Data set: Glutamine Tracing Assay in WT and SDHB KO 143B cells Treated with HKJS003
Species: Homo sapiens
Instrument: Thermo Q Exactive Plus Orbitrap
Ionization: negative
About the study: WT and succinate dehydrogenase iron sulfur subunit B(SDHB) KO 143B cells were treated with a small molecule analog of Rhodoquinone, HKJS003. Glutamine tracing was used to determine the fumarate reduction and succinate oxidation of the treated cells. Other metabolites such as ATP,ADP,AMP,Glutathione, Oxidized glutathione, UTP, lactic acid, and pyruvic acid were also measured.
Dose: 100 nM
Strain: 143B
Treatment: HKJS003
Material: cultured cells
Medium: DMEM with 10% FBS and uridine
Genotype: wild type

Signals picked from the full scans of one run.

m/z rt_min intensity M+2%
82.029 0.25 9.0e5 -
91.029 0.28 1.5e6 -
85.998 0.28 7.5e5 -
105.988 0.28 6.2e5 -
82.040 0.28 5.5e5 -
85.998 0.35 8.3e5 -
82.029 0.38 9.3e5 -
132.056 0.40 2.8e6 -
131.035 0.40 1.9e6 -
130.040 0.40 1.2e6 -
106.040 0.55 1.4e7 -
82.029 0.57 1.3e6 -
76.003 0.59 5.6e5 -
82.040 0.62 9.4e5 -
93.008 0.62 6.9e5 -
106.040 0.67 1.5e7 -
129.091 0.74 5.4e5 -
132.056 0.76 3.7e6 -
91.029 0.76 1.9e6 -
120.056 0.76 1.4e6 5
130.040 0.76 1.4e6 -
118.040 0.76 1.4e6 -
136.051 0.76 9.6e5 -
85.998 0.84 7.7e5 -
157.123 0.86 2.5e6 -
130.040 0.86 7.8e5 -
83.024 0.93 4.4e6 -
91.029 0.93 1.5e6 -
82.029 0.93 1.2e6 -
136.051 0.93 8.2e5 -
76.003 0.93 6.0e5 -
75.007 0.93 5.3e5 -
166.054 0.98 8.5e5 -
129.091 1.06 5.9e5 -
166.053 1.15 8.5e5 -
91.029 1.23 1.3e6 -
116.927 1.32 1.3e6 -
91.029 1.40 1.4e6 -
82.029 1.40 1.2e6 -
148.051 1.40 9.1e5 -
136.051 1.52 7.2e5 -
106.040 1.61 8.6e6 -
146.965 1.61 5.5e5 -
106.040 1.74 1.2e7 -
106.040 1.83 1.4e7 -
82.029 1.88 1.2e6 -
819.520 1.88 6.8e5 27
773.536 1.88 6.1e5 28
747.520 1.91 5.7e5 -
76.003 1.91 5.3e5 -
885.552 1.93 1.2e6 28
883.537 1.93 6.2e5 -
421.227 1.93 6.2e5 -
473.283 1.95 1.7e6 5
265.148 1.96 2.7e6 5
309.175 1.96 5.4e5 -
281.249 2.01 2.2e6 -
248.080 2.03 2.0e6 -
253.218 2.03 1.7e6 -
252.074 2.03 6.4e5 9
227.202 2.05 1.8e6 -
241.217 2.05 1.0e6 -
818.558 2.05 8.9e5 -
374.245 2.05 1.3e6 3
236.096 2.07 1.7e6 5
820.573 2.07 1.6e6 18
792.542 2.07 9.9e5 25
846.589 2.07 9.7e5 27
352.077 2.08 1.1e6 5
199.170 2.10 9.5e5 -
106.040 2.15 1.5e7 -
132.056 2.15 2.8e6 -
236.078 2.19 9.8e5 10
188.111 2.19 6.9e5 -
157.123 2.22 4.9e6 -
329.191 2.22 6.4e5 4
192.048 2.27 3.6e7 4
333.092 2.27 2.3e7 4
289.102 2.27 7.5e6 5
582.342 2.27 5.4e5 -
556.327 2.31 6.2e5 9
129.091 2.41 9.3e5 -
129.055 2.43 1.3e6 -
129.055 2.51 3.5e7 1
106.040 2.51 1.0e7 -
285.127 2.51 8.5e5 -
213.964 2.51 6.1e5 10
101.060 2.51 5.9e5 -
202.108 2.53 1.7e6 -
236.093 2.53 1.3e6 -
115.075 2.53 9.0e5 -
526.166 2.53 6.3e5 -
506.247 2.54 7.4e5 8
157.123 2.60 2.3e6 -
166.054 2.60 9.4e5 -
148.051 2.68 1.3e6 -
166.054 2.68 9.4e5 -
132.056 2.70 3.5e6 -
92.024 2.70 1.4e6 -
136.051 2.70 9.7e5 -
82.040 2.70 7.9e5 -
108.019 2.70 5.5e5 -
106.040 2.80 1.3e7 -
157.123 2.87 2.4e6 -
132.056 2.94 4.1e6 -
115.039 2.94 2.2e6 5
90.008 2.94 8.2e5 -
146.071 2.94 5.9e5 -
93.008 2.94 5.7e5 -
172.062 2.94 5.5e5 -
189.078 2.94 5.4e5 -
107.035 2.97 7.5e6 -
145.051 2.97 3.2e6 3
131.035 2.97 2.1e6 21
91.029 2.97 1.9e6 -
130.040 2.97 1.7e6 11
120.056 2.97 1.6e6 4
118.040 2.97 1.6e6 -
157.051 2.97 1.6e6 -
171.067 2.97 1.5e6 -
134.035 2.97 1.5e6 -
148.051 2.97 1.4e6 -
105.045 2.97 1.2e6 83
121.051 2.97 1.2e6 -
133.051 2.97 1.1e6 -
136.051 2.97 1.0e6 -
159.067 2.97 1.0e6 -
150.066 2.97 9.7e5 -
122.035 2.97 9.5e5 -
186.078 2.97 9.4e5 -
147.067 2.97 7.8e5 -
175.062 2.97 7.5e5 -
144.056 2.97 7.0e5 -
162.066 2.97 7.0e5 -
198.078 2.97 6.3e5 -
157.123 3.11 2.4e6 -
190.054 3.18 9.8e5 -
166.054 3.21 9.4e5 -
106.040 3.23 1.8e7 -
83.024 3.23 4.7e6 -
132.056 3.23 3.5e6 -
130.040 3.23 1.2e6 -
136.051 3.23 1.1e6 -
82.040 3.23 9.4e5 -
125.035 3.23 6.0e5 -
353.049 3.33 3.8e6 4
454.112 3.48 1.1e6 -
106.040 3.60 9.9e6 -
183.066 3.62 6.9e5 -
106.040 3.79 1.2e7 -
136.051 3.81 9.1e5 -
168.066 3.86 1.7e6 -
106.040 3.91 1.3e7 -
166.054 4.06 9.8e5 -
111.019 4.11 5.0e6 -
91.029 4.11 1.7e6 -
136.051 4.11 8.3e5 -
106.040 4.28 1.2e7 -
87.007 4.30 1.2e6 -
148.051 4.30 8.8e5 -
106.040 4.35 1.1e7 -
220.101 4.37 2.5e6 -
135.970 4.42 1.1e6 -
157.123 4.49 2.4e6 -
240.085 4.50 6.9e5 -
218.103 4.52 5.3e7 1
281.099 4.52 1.4e6 -
88.039 4.52 7.8e5 -
146.081 4.52 7.2e5 -
437.215 4.52 3.0e6 -
459.197 4.52 5.6e5 -
83.024 4.54 4.0e6 -
91.029 4.54 2.0e6 -
134.035 4.54 1.6e6 -
82.029 4.54 1.5e6 -
136.051 4.54 1.1e6 -
99.019 4.54 8.5e5 -
175.062 4.54 8.4e5 -
147.067 4.54 8.3e5 -
93.008 4.54 6.8e5 -
108.019 4.54 6.3e5 -
106.040 4.56 1.8e7 -
107.035 4.56 7.9e6 -
132.056 4.56 4.0e6 -
145.051 4.56 3.6e6 3
131.035 4.56 2.4e6 -
118.040 4.56 1.7e6 -
157.051 4.56 1.7e6 -
130.040 4.56 1.6e6 9
148.051 4.56 1.4e6 -
105.045 4.56 1.3e6 -
159.067 4.56 1.2e6 -
122.035 4.56 1.2e6 -
90.008 4.56 9.2e5 -
172.062 4.56 7.0e5 -
146.071 4.56 6.6e5 -
144.056 4.56 6.6e5 -
173.046 4.56 5.9e5 -
146.035 4.56 5.8e5 -
177.077 4.56 5.7e5 -
83.024 4.63 3.8e6 -
91.029 4.63 1.6e6 -
136.051 4.63 8.5e5 -
166.054 4.68 8.4e5 -
307.113 4.68 7.7e5 -
112.050 4.75 7.7e5 -
181.050 4.78 1.6e6 -
80.964 4.78 8.0e5 -
462.174 4.80 1.0e6 4
190.072 4.87 1.4e6 -
164.071 4.90 2.9e7 -
111.019 4.90 4.5e6 -
147.044 4.90 1.0e6 -
136.051 4.90 8.1e5 -
122.035 4.90 7.8e5 -
243.062 4.92 9.6e6 1
408.142 4.92 2.7e6 3
279.039 4.92 1.3e6 -
148.051 4.92 1.1e6 -
555.239 4.93 5.4e5 -
306.058 4.95 5.0e6 -
89.023 4.97 2.0e6 -
132.056 5.04 3.1e6 -
157.123 5.06 2.3e6 -
89.023 5.16 1.3e8 -
87.008 5.21 7.8e5 -
76.969 5.21 6.9e5 -
89.023 5.23 1.7e8 1
106.040 5.23 1.6e7 -
107.035 5.23 6.8e6 -
90.026 5.23 6.0e6 -
186.045 5.23 2.1e6 28
130.040 5.23 1.3e6 -
166.053 5.23 1.1e6 -
187.041 5.26 8.7e6 1
89.023 5.33 1.4e8 -
83.024 5.35 3.4e6 -
76.969 5.35 6.5e5 -
131.083 5.38 3.5e6 -
146.965 5.40 1.4e6 -
130.086 5.42 3.8e7 -
89.023 5.45 5.1e7 -
128.034 5.52 3.8e6 -
83.024 5.59 4.7e6 -
92.024 5.59 1.7e6 -
134.035 5.59 1.5e6 -
82.040 5.59 1.0e6 -
108.019 5.59 8.6e5 -
94.003 5.59 6.3e5 -
224.094 5.61 6.4e6 -
80.964 5.61 7.4e5 -
107.035 5.64 8.1e6 -
132.056 5.64 4.8e6 -
198.078 5.64 7.3e5 -
187.062 5.64 5.6e5 -
128.034 5.66 8.1e6 18
133.051 5.66 3.6e6 -
133.045 5.66 9.1e5 -
134.048 5.69 2.2e7 -
148.043 5.71 2.2e6 -
89.023 5.73 1.1e7 -
131.083 5.73 4.0e6 -
208.028 5.78 1.7e6 5
135.970 5.80 1.0e6 -
148.043 5.83 6.8e6 5
106.040 5.85 1.3e7 -
203.082 5.88 5.3e6 -
194.083 5.88 1.1e6 -
106.040 5.92 1.6e7 -
89.023 5.95 8.1e6 -
107.035 5.95 7.4e6 -
109.040 5.97 4.5e6 -
83.024 5.97 4.3e6 -
132.056 5.97 4.2e6 -
91.029 5.97 2.2e6 -
120.056 5.97 1.5e6 -
121.051 5.97 1.3e6 -
150.066 5.97 1.1e6 -
123.055 5.97 1.1e6 -
107.024 5.97 1.0e6 -
138.066 5.97 6.2e5 -
146.071 5.97 5.6e5 -
148.051 6.00 2.9e6 -
81.045 6.00 7.9e5 -
108.019 6.00 7.7e5 -
137.035 6.00 7.6e5 -
95.024 6.00 6.8e5 -
125.035 6.00 6.0e5 -
94.003 6.00 5.7e5 -
146.045 6.02 4.6e6 -
89.023 6.14 6.6e6 -
106.040 6.21 1.8e7 -
82.029 6.21 1.9e6 -
92.024 6.21 1.8e6 -
124.051 6.21 1.2e6 5
82.040 6.21 1.1e6 -
150.066 6.21 1.1e6 -
108.019 6.21 9.4e5 -
110.035 6.21 8.8e5 -
94.003 6.21 6.1e5 -
132.056 6.24 4.3e6 2
166.054 6.26 1.1e6 -
76.003 6.28 5.5e5 -
243.062 6.31 6.8e5 2
151.025 6.43 2.4e6 -
166.053 6.45 1.0e6 -
94.979 6.48 4.2e6 -
91.029 6.50 1.4e6 -
116.071 6.55 2.2e7 -
117.068 6.55 1.1e6 -
172.957 6.62 1.1e6 -
89.023 6.65 6.1e6 -
91.029 6.69 1.5e6 -
107.035 6.74 1.1e7 -
145.051 6.74 4.6e6 -
131.035 6.74 3.2e6 -
118.040 6.74 2.2e6 -
130.040 6.74 2.1e6 -
157.051 6.74 2.0e6 -
148.051 6.74 2.0e6 -
171.067 6.74 2.0e6 -
134.035 6.74 2.0e6 -
120.056 6.74 1.9e6 -
122.035 6.74 1.9e6 -
121.051 6.74 1.8e6 -
136.051 6.74 1.7e6 -
133.051 6.74 1.6e6 29
105.045 6.74 1.6e6 77
163.062 6.74 1.5e6 -
82.029 6.74 1.5e6 -
159.067 6.74 1.5e6 -
186.078 6.74 1.3e6 -
175.062 6.74 1.3e6 -
147.067 6.74 1.3e6 -
90.008 6.74 1.2e6 -
162.066 6.74 9.6e5 -
121.040 6.74 9.2e5 -
172.062 6.74 9.0e5 -
198.078 6.74 8.6e5 -
93.008 6.74 8.2e5 -
177.077 6.74 7.4e5 -
160.051 6.74 7.3e5 -
173.083 6.74 6.8e5 -
202.073 6.74 6.8e5 -
173.046 6.74 6.5e5 -
161.046 6.74 6.4e5 -
213.089 6.74 6.4e5 -
146.035 6.74 6.3e5 -
119.024 6.74 6.3e5 -
210.078 6.74 6.1e5 -
133.040 6.74 6.0e5 -
214.073 6.74 5.6e5 -
116.024 6.74 5.6e5 -
184.062 6.74 5.5e5 -
216.089 6.74 5.5e5 -
157.123 6.77 2.7e6 -
202.048 6.77 1.2e6 -
189.078 6.79 8.4e5 -
114.055 6.81 2.3e6 -
144.056 6.81 8.1e5 -
119.072 6.81 7.8e5 -
383.123 6.84 4.2e6 3
180.066 6.86 2.8e7 1
354.032 6.86 1.3e6 7
212.023 6.86 1.2e6 -
265.044 6.86 1.0e6 -
399.097 6.86 6.3e5 9
187.062 6.88 8.2e5 -
93.033 6.91 6.0e5 -
91.029 6.98 8.7e5 -
76.969 6.98 7.0e5 -
91.029 7.05 1.5e6 -
106.040 7.08 1.2e7 -
136.051 7.08 1.0e6 -
91.029 7.20 1.2e6 -
135.029 7.22 4.8e6 -
323.079 7.27 6.5e5 2
106.040 7.29 1.2e7 -
89.023 7.29 4.9e6 -
136.051 7.29 8.5e5 -
197.807 7.32 1.1e6 -
367.106 7.32 1.2e6 3
179.055 7.34 1.3e6 -
92.927 7.34 1.2e6 -
215.032 7.37 1.8e7 35
195.810 7.37 8.7e5 -
134.894 7.37 8.6e5 -
106.040 7.39 1.2e7 -
167.020 7.39 7.2e6 -
283.030 7.41 1.8e6 2
319.007 7.41 8.4e5 33
80.916 7.41 6.6e5 -
78.918 7.41 5.9e5 -
361.008 7.42 6.2e5 6
208.934 7.44 3.3e6 -
165.837 7.44 2.2e6 -
210.931 7.44 1.4e6 -
166.835 7.44 6.0e5 -
245.043 7.46 5.5e6 2
162.842 7.46 1.6e6 -
